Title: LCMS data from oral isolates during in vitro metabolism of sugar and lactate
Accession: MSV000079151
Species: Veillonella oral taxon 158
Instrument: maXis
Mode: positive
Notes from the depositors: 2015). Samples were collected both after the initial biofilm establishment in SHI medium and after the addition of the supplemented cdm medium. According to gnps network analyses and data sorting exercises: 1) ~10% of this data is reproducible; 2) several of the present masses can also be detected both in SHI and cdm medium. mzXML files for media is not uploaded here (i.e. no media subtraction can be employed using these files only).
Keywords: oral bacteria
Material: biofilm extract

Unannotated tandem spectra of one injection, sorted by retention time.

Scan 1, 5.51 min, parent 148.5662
93.0702 <0.07>
99.0023 <0.04>
100.9985 <0.07>
103.0529 <0.08>
105.0627 <0.07>
106.0055 <0.10>
106.0711 <0.08>
110.9758 <0.06>
115.0184 <0.06>
117.0572 <0.04>
120.0793 <0.25>
122.0224 <0.05>
124.0132 <0.12>
132.0066 <0.20>
132.0791 <0.03>
134.0963 <0.29>
135.1034 <1.00>
136.1097 <0.09>

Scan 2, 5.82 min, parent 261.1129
87.9510 <0.13>
116.9883 <0.13>
123.1175 <0.10>
130.9973 <0.13>
138.9666 <0.11>
143.9919 <0.13>
145.0974 <0.09>
158.9104 <0.09>
165.0166 <0.20>
179.9639 <0.10>
181.9638 <0.11>
184.9424 <0.09>
204.9310 <0.13>
212.1559 <0.10>
219.9898 <0.11>
226.9873 <0.14>
238.9423 <0.10>
239.0438 <0.11>
241.9604 <0.09>
244.9414 <0.09>
247.9657 <0.14>
261.1117 <1.00>

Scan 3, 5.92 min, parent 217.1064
100.0845 <0.15>
143.0715 <0.13>
150.9860 <0.15>
161.0171 <0.19>
161.1333 <0.16>
171.1051 <0.09>
173.0055 <0.09>
174.1329 <0.20>
174.9875 <0.15>
176.9332 <0.10>
178.9561 <0.10>
183.0445 <0.11>
185.0668 <0.12>
186.9233 <0.12>
187.1111 <0.07>
193.0043 <0.09>
197.1599 <0.08>
217.1032 <1.00>

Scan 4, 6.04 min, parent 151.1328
91.0556 <0.04>
104.0473 <0.02>
107.0487 <0.03>
107.0773 <0.05>
108.0332 <0.05>
109.0803 <0.05>
110.0093 <0.04>
118.0693 <0.04>
119.0726 <0.05>
120.0819 <0.04>
122.0928 <0.04>
126.0764 <0.04>
128.0143 <0.04>
130.0173 <0.04>
134.0958 <0.40>
135.1049 <1.00>
136.1065 <0.23>
137.1147 <0.04>
138.0959 <0.04>
149.0579 <0.04>
149.1187 <0.04>
151.1305 <0.18>

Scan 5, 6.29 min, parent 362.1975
95.0815 <0.09>
125.0105 <0.10>
138.9454 <0.09>
146.0842 <0.10>
193.9621 <0.08>
195.0001 <0.08>
211.8892 <0.09>
219.1846 <0.09>
225.9240 <0.09>
240.8750 <0.09>
248.9130 <0.08>
253.9019 <0.09>
286.9812 <0.10>
292.9251 <0.10>
299.0814 <0.08>
300.0631 <0.09>
300.1597 <0.10>
311.0277 <0.13>
311.2278 <0.11>
326.0695 <0.14>
344.1831 <0.10>
362.1924 <1.00>

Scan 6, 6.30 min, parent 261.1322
121.0986 <0.12>
131.0003 <0.16>
134.9767 <0.14>
159.0508 <0.15>
162.9218 <0.19>
181.0441 <0.11>
188.0897 <0.16>
194.0065 <0.22>
203.0237 <0.12>
203.9776 <0.15>
210.9025 <0.13>
212.9973 <0.21>
214.9361 <0.13>
218.0900 <0.17>
220.9620 <0.10>
222.0787 <0.07>
229.1511 <0.14>
230.1162 <0.20>
232.1676 <0.14>
236.0684 <0.16>
245.2217 <0.09>
261.1303 <1.00>

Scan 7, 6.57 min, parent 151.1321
94.0829 <0.05>
106.0631 <0.07>
107.0735 <0.03>
108.0911 <0.03>
110.9738 <0.05>
120.0807 <0.12>
132.0083 <0.04>
132.0807 <0.07>
134.0970 <0.26>
134.9421 <0.03>
135.0046 <0.04>
135.1042 <1.00>
136.1075 <0.07>
151.1320 <0.23>

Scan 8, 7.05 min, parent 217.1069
106.0565 <0.13>
130.9335 <0.06>
135.1179 <0.12>
148.1167 <0.13>
149.0264 <0.14>
155.1075 <0.10>
169.0962 <0.11>
169.9617 <0.12>
174.8955 <0.08>
175.0008 <0.13>
176.9915 <0.11>
178.9668 <0.12>
180.9130 <0.09>
182.0202 <0.09>
182.9477 <0.12>
184.1125 <0.11>
187.1194 <0.08>
202.9529 <0.11>
203.1372 <0.12>
215.0938 <0.08>
217.1058 <1.00>

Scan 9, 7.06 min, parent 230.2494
111.0178 <0.08>
115.9660 <0.05>
116.9518 <0.05>
128.9482 <0.06>
135.1271 <0.10>
138.0227 <0.05>
145.9833 <0.04>
151.1157 <0.07>
152.9512 <0.07>
158.9279 <0.07>
158.9606 <0.06>
162.9066 <0.06>
162.9346 <0.09>
168.9280 <0.06>
169.8942 <0.05>
186.9561 <0.06>
191.0794 <0.06>
209.1116 <0.06>
212.2364 <0.06>
212.9451 <0.06>
213.2415 <0.07>
230.2482 <1.00>

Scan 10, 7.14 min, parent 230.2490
103.0651 <0.11>
105.0322 <0.08>
111.0828 <0.12>
122.0203 <0.09>
128.9395 <0.13>
129.0277 <0.11>
135.9427 <0.12>
144.9249 <0.12>
144.9944 <0.09>
145.9353 <0.13>
157.0619 <0.14>
163.9396 <0.10>
176.9651 <0.12>
185.0670 <0.10>
186.9507 <0.10>
191.1703 <0.12>
192.0656 <0.12>
201.0437 <0.12>
202.1203 <0.08>
207.0333 <0.12>
210.9923 <0.09>
230.2484 <1.00>

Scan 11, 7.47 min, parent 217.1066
111.0828 <0.12>
126.9562 <0.08>
130.9996 <0.10>
134.8520 <0.09>
137.1310 <0.11>
151.9438 <0.12>
153.9349 <0.11>
158.9681 <0.09>
163.1633 <0.11>
171.0791 <0.06>
174.9850 <0.14>
177.1186 <0.13>
181.1111 <0.05>
186.0809 <0.14>
187.0949 <0.11>
188.0216 <0.05>
188.1225 <0.08>
193.0072 <0.05>
217.1042 <1.00>

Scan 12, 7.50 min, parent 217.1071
102.0131 <0.09>
110.9779 <0.11>
122.9475 <0.17>
128.9882 <0.10>
132.9268 <0.09>
136.9213 <0.08>
138.0367 <0.11>
146.0867 <0.14>
146.9949 <0.10>
160.0740 <0.06>
161.1030 <0.11>
175.0007 <0.16>
176.9835 <0.12>
177.0100 <0.09>
177.0444 <0.12>
193.0016 <0.13>
194.9752 <0.14>
197.1487 <0.13>
217.1051 <1.00>

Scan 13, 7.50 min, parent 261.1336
130.9972 <0.06>
150.0533 <0.06>
158.9254 <0.06>
159.9607 <0.12>
170.9698 <0.09>
178.9615 <0.11>
189.0107 <0.10>
193.9677 <0.09>
203.9634 <0.07>
205.8579 <0.08>
227.0532 <0.07>
230.1133 <0.10>
236.9468 <0.13>
238.9423 <0.07>
239.0007 <0.06>
242.0223 <0.14>
242.9924 <0.07>
243.1754 <0.08>
254.9558 <0.09>
258.2778 <0.07>
259.2782 <0.11>
261.1307 <1.00>

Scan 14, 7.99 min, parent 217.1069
84.9625 <0.08>
101.0785 <0.12>
111.1184 <0.11>
116.9711 <0.12>
133.9613 <0.08>
147.0042 <0.09>
158.9781 <0.11>
159.1136 <0.08>
167.0759 <0.10>
174.9981 <0.09>
176.0343 <0.10>
177.1212 <0.13>
183.0284 <0.12>
193.0111 <0.12>
206.1035 <0.11>
211.0124 <0.10>
217.1049 <1.00>

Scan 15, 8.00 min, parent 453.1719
191.9882 <0.09>
214.9857 <0.08>
247.1735 <0.07>
249.0669 <0.09>
263.0686 <0.09>
302.0799 <0.09>
329.9261 <0.07>
332.9551 <0.10>
341.2353 <0.06>
348.0216 <0.06>
352.0354 <0.11>
356.8349 <0.09>
359.2299 <0.08>
362.8981 <0.10>
373.9528 <0.06>
377.4168 <0.10>
390.3975 <0.06>
401.4216 <0.10>
411.1492 <0.11>
428.0131 <0.07>
434.1408 <0.07>
453.1661 <1.00>

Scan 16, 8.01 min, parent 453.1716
100.9885 <0.60>
149.0069 <0.68>
184.0233 <0.39>
212.9102 <0.80>
241.9357 <0.51>
248.0034 <0.59>
283.3484 <0.75>
283.8477 <0.59>
285.1166 <0.37>
290.9598 <0.75>
300.0460 <0.53>
303.8292 <0.57>
311.0103 <0.44>
324.9565 <0.63>
341.2369 <1.00>
359.2451 <0.52>
369.1615 <0.83>
390.2481 <0.41>
394.4740 <0.95>
408.5022 <0.77>
417.0376 <0.64>
450.4847 <0.41>

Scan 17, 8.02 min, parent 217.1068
100.9905 <0.06>
111.1163 <0.09>
118.9619 <0.09>
132.0815 <0.07>
134.1019 <0.12>
146.9974 <0.09>
174.9928 <0.09>
180.9585 <0.08>
193.0182 <0.11>
217.1037 <1.00>

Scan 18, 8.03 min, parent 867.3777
453.1664 <1.00>
454.1689 <0.33>
455.1678 <0.14>
456.1663 <0.03>

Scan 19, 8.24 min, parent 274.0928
96.0810 <0.34>
110.0976 <0.12>
118.9815 <0.11>
122.9454 <0.10>
125.1064 <0.10>
130.0629 <0.10>
138.1296 <0.16>
139.1359 <1.00>
140.1457 <0.49>
160.1083 <0.10>
172.1178 <0.31>
192.9409 <0.10>
206.0895 <0.12>
208.9650 <0.10>
213.1167 <0.09>
219.9664 <0.11>
230.0984 <0.11>
233.0755 <0.11>
233.1374 <0.10>
255.2549 <0.11>
272.2963 <0.10>
274.0903 <0.50>

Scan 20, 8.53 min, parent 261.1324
143.9562 <0.12>
161.9809 <0.10>
175.0272 <0.12>
178.9030 <0.11>
188.1527 <0.06>
190.9530 <0.12>
203.1427 <0.13>
207.0935 <0.08>
220.9326 <0.10>
239.0686 <0.08>
239.2471 <0.05>
256.9556 <0.10>
258.2780 <0.07>
259.1663 <0.19>
259.2769 <0.10>
261.1309 <1.00>

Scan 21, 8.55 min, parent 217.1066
95.9862 <0.04>
104.0068 <0.05>
116.0475 <0.09>
131.0110 <0.08>
134.8544 <0.08>
136.9331 <0.06>
146.9951 <0.07>
157.9936 <0.10>
160.9895 <0.09>
163.9014 <0.05>
174.9949 <0.11>
176.0054 <0.08>
188.1090 <0.13>
188.1281 <0.06>
193.0018 <0.09>
194.9753 <0.05>
199.1885 <0.06>
215.1143 <0.08>
217.1053 <1.00>

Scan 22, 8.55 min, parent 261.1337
75.9477 <0.14>
121.0002 <0.14>
133.9845 <0.11>
166.9783 <0.09>
179.0388 <0.12>
191.8643 <0.07>
195.9575 <0.12>
202.9558 <0.11>
203.1345 <0.15>
204.9226 <0.10>
215.0998 <0.08>
221.1516 <0.11>
222.1860 <0.18>
229.9535 <0.15>
240.9586 <0.13>
241.0235 <0.07>
242.8995 <0.11>
248.8505 <0.13>
258.2844 <0.09>
258.8957 <0.10>
259.1652 <0.33>
261.1298 <1.00>

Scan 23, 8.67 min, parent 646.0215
107.9650 <0.05>
299.1439 <0.07>
325.2114 <0.07>
331.0008 <0.04>
332.9432 <0.04>
350.2977 <0.05>
359.2377 <0.06>
374.3418 <0.04>
375.8721 <0.06>
384.9237 <0.07>
394.9526 <0.06>
409.3073 <0.05>
481.2234 <0.06>
498.2983 <0.06>
533.0516 <0.06>
584.9567 <0.05>
604.4322 <0.05>
616.4692 <0.06>
643.8490 <0.06>
644.0123 <1.00>
644.2590 <0.05>
646.0201 <0.11>

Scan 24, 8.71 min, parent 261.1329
105.0322 <0.12>
112.9914 <0.09>
150.9373 <0.10>
163.1125 <0.06>
168.9359 <0.07>
169.9877 <0.10>
182.9505 <0.08>
190.8897 <0.10>
194.9364 <0.08>
198.0973 <0.08>
203.1402 <0.11>
204.9311 <0.07>
205.0365 <0.10>
221.1545 <0.05>
222.1868 <0.11>
229.1273 <0.11>
238.8686 <0.07>
239.9711 <0.10>
259.2804 <0.18>
261.1291 <1.00>

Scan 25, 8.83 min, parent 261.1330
116.9433 <0.10>
131.0010 <0.11>
149.0071 <0.09>
157.0520 <0.09>
171.0195 <0.09>
179.9882 <0.07>
196.9590 <0.07>
200.9310 <0.05>
201.1059 <0.10>
203.1374 <0.14>
204.1741 <0.13>
211.0763 <0.11>
217.1860 <0.07>
220.9327 <0.09>
220.9623 <0.08>
221.0126 <0.08>
247.9472 <0.10>
249.9506 <0.10>
257.9999 <0.14>
259.2891 <0.11>
261.1314 <1.00>

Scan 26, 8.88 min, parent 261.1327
112.9914 <0.08>
135.0023 <0.10>
160.9870 <0.13>
166.9783 <0.11>
177.0737 <0.09>
197.9741 <0.11>
203.1374 <0.12>
205.9209 <0.09>
208.8960 <0.11>
213.8553 <0.12>
214.9189 <0.08>
218.1666 <0.13>
218.8609 <0.11>
219.1065 <0.11>
220.0313 <0.12>
222.1859 <0.15>
226.9665 <0.12>
243.2253 <0.10>
259.2801 <0.08>
261.1312 <1.00>

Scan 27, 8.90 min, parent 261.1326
121.0966 <0.04>
130.9997 <0.05>
135.0047 <0.09>
150.0803 <0.08>
152.9489 <0.10>
160.9895 <0.09>
161.1032 <0.12>
175.1536 <0.06>
180.9426 <0.08>
185.0806 <0.09>
203.1374 <0.07>
204.1115 <0.06>
214.0183 <0.08>
215.9822 <0.08>
225.1114 <0.07>
230.9959 <0.08>
232.9388 <0.07>
239.9680 <0.07>
246.9860 <0.09>
259.2769 <0.07>
261.1316 <1.00>

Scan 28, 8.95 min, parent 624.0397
290.9248 <0.03>
329.9629 <0.03>
331.9547 <0.03>
393.9704 <0.04>
413.9741 <0.03>
415.9719 <0.03>
455.9881 <0.04>
475.9910 <0.03>
477.9886 <0.07>
540.0054 <0.12>
541.0084 <0.03>
558.0219 <0.04>
622.0286 <1.00>
624.0328 <0.03>

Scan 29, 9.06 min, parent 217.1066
110.9759 <0.09>
157.0220 <0.08>
158.9632 <0.06>
173.0083 <0.11>
174.9903 <0.06>
186.1271 <0.11>
187.1195 <0.10>
195.0504 <0.09>
217.1046 <1.00>

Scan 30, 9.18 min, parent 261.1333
121.1009 <0.10>
144.0015 <0.05>
160.0111 <0.06>
164.9220 <0.09>
181.9665 <0.09>
185.9777 <0.10>
203.1349 <0.09>
220.1179 <0.10>
220.9532 <0.08>
222.1826 <0.07>
222.7911 <0.08>
223.0496 <0.09>
232.0798 <0.10>
242.9211 <0.06>
256.9363 <0.04>
258.2747 <0.04>
259.1165 <0.08>
259.2502 <0.10>
259.2810 <0.13>
261.1302 <1.00>
